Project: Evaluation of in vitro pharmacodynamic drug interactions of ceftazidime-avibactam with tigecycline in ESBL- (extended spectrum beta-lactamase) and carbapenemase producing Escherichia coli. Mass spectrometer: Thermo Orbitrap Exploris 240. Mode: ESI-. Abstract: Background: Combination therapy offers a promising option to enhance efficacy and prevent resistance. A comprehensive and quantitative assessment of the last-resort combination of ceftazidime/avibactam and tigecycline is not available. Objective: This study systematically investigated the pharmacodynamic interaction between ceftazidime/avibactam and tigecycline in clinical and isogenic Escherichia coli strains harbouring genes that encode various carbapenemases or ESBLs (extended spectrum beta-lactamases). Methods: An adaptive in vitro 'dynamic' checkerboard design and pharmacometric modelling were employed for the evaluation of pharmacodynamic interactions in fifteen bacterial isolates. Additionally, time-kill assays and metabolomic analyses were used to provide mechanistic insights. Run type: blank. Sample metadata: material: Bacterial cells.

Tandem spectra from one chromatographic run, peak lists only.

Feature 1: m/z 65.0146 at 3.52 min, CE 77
57.353 [34] 65.015 [999]

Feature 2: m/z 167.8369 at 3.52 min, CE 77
59.391 [91] 83.547 [93] 87.000 [89] 98.517 [83] 132.868 [999]
167.836 [133]

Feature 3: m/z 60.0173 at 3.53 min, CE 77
60.017 [999]

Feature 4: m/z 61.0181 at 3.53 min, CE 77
61.018 [999]

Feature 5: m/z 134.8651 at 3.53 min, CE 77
40.463 [29] 45.175 [31] 45.637 [30] 59.310 [25] 99.926 [47]
134.866 [999]

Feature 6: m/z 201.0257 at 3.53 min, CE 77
45.931 [121] 59.014 [999] 71.238 [139] 192.611 [123]

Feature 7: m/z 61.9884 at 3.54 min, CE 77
45.994 [69] 61.988 [999]

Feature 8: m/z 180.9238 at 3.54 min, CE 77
48.650 [297] 56.129 [271] 60.777 [276] 70.537 [323] 83.025 [999]
92.977 [356] 112.019 [287] 116.353 [317] 148.446 [314] 153.521 [330]

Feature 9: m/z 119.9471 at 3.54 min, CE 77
45.071 [104] 57.957 [139] 61.988 [999] 63.026 [126]

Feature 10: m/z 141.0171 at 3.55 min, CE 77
59.014 [999]

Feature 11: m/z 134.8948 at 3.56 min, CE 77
50.061 [105] 99.926 [131] 134.895 [999]

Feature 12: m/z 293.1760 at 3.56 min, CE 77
62.893 [23] 71.014 [64] 142.074 [22] 192.116 [54] 193.159 [23]
214.914 [28] 220.147 [495] 221.155 [999] 221.182 [49] 236.106 [712]
274.882 [66] 293.180 [35]

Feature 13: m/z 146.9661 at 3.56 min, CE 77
45.994 [30] 61.988 [999]

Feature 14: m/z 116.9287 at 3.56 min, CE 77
84.062 [43] 99.926 [271] 108.101 [39] 116.929 [999]

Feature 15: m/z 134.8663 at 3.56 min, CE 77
99.926 [54] 114.911 [30] 134.866 [999]

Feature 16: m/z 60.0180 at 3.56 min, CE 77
60.017 [999]

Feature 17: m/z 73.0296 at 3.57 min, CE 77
46.004 [16] 73.030 [999]

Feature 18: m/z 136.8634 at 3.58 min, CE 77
43.024 [78] 50.067 [73] 58.965 [70] 136.863 [999]

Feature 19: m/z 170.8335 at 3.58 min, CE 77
61.402 [653] 62.100 [727] 71.751 [645] 119.150 [733] 170.834 [999]

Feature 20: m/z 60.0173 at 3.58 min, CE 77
60.017 [999]

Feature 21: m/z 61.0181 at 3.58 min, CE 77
46.019 [6] 61.018 [999]

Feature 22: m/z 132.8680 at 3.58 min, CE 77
42.252 [31] 44.624 [35] 54.992 [33] 65.410 [38] 88.338 [36]
132.868 [999]

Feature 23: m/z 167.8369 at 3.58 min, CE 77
43.824 [70] 47.231 [62] 52.144 [63] 58.394 [81] 60.909 [68]
128.766 [71] 132.868 [999] 162.416 [66] 167.837 [140]

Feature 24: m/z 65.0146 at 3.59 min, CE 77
58.761 [26] 65.015 [999]

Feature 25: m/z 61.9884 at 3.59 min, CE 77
45.994 [72] 61.988 [999]

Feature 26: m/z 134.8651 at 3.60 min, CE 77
40.973 [36] 99.926 [55] 134.866 [999]

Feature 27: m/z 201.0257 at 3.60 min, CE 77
55.119 [142] 56.366 [130] 59.014 [999] 127.613 [120]

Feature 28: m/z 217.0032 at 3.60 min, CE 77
59.014 [999] 77.581 [176] 79.663 [201] 187.602 [184] 209.954 [179]

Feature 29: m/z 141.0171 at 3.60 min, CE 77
59.014 [999]

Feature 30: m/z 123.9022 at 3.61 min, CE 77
47.233 [119] 53.016 [155] 66.023 [129] 123.902 [999]

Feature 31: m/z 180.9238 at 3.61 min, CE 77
83.025 [999] 83.999 [213] 130.999 [228] 180.925 [259]

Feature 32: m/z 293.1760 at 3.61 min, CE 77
71.014 [70] 96.960 [47] 101.084 [30] 113.984 [24] 127.095 [27]
192.116 [58] 220.147 [499] 221.155 [999] 230.994 [26] 236.106 [758]
236.134 [52] 257.939 [25] 274.879 [60] 293.177 [45]

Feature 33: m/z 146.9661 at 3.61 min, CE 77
45.994 [40] 61.988 [999]

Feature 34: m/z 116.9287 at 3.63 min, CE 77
73.030 [73] 77.068 [52] 99.926 [324] 116.929 [999]

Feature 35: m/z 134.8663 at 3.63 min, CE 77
99.926 [50] 112.132 [26] 134.866 [999]

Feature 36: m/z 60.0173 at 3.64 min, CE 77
60.017 [999]

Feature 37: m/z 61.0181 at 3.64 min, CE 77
61.018 [999]

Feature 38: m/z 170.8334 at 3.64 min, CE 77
50.477 [840] 79.297 [918] 88.344 [841] 118.806 [999] 120.430 [799]
123.264 [802]

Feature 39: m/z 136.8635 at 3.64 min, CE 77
55.917 [89] 83.958 [86] 84.912 [85] 136.863 [999]

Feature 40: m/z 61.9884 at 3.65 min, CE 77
45.994 [67] 61.988 [999]

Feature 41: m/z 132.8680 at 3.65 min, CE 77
46.276 [20] 47.457 [21] 67.455 [24] 92.845 [21] 109.822 [20]
123.977 [20] 132.868 [999]

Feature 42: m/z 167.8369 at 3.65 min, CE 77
113.983 [109] 122.980 [103] 132.868 [999] 167.837 [118]

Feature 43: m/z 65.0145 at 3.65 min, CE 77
42.501 [30] 65.015 [999]

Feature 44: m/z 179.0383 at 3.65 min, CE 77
42.014 [923] 80.484 [999]

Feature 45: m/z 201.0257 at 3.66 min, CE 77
46.257 [117] 57.984 [131] 58.622 [115] 59.014 [999] 92.574 [118]
112.246 [117]

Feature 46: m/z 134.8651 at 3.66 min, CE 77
99.926 [28] 130.855 [25] 134.866 [999]

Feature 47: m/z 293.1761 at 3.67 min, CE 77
51.011 [26] 65.947 [22] 71.014 [44] 78.973 [23] 81.947 [22]
96.960 [40] 190.772 [23] 192.116 [65] 193.161 [30] 220.147 [466]
221.155 [999] 236.105 [699] 274.882 [56] 284.132 [25] 293.180 [44]

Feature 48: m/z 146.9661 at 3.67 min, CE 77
45.994 [57] 61.988 [999]

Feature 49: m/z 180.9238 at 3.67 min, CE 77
47.306 [215] 48.581 [217] 83.025 [999] 99.444 [221] 108.725 [218]
180.923 [249]

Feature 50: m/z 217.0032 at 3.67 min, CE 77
59.014 [999] 66.825 [212] 67.431 [197] 77.836 [222] 137.958 [156]
160.624 [173]

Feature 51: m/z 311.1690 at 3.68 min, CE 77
79.958 [401] 124.123 [176] 183.012 [276] 254.852 [172] 289.720 [162]
311.168 [999]

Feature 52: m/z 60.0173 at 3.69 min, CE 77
60.017 [999]

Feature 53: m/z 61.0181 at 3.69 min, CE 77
61.018 [999]

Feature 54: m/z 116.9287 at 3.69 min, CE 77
65.837 [52] 68.708 [48] 92.721 [66] 99.926 [370] 116.929 [999]

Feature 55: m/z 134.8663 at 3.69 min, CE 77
46.990 [27] 67.892 [29] 134.866 [999]

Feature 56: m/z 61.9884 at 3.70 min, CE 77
45.993 [70] 61.988 [999]

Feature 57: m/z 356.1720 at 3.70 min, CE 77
75.673 [753] 84.159 [999] 84.837 [815] 102.019 [850] 108.494 [806]
192.437 [751] 199.955 [787]

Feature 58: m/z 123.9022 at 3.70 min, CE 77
69.770 [146] 104.795 [120] 114.990 [140] 115.689 [131] 123.902 [999]

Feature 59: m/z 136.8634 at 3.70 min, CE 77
79.916 [65] 136.863 [999]

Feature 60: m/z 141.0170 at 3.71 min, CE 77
59.014 [999]
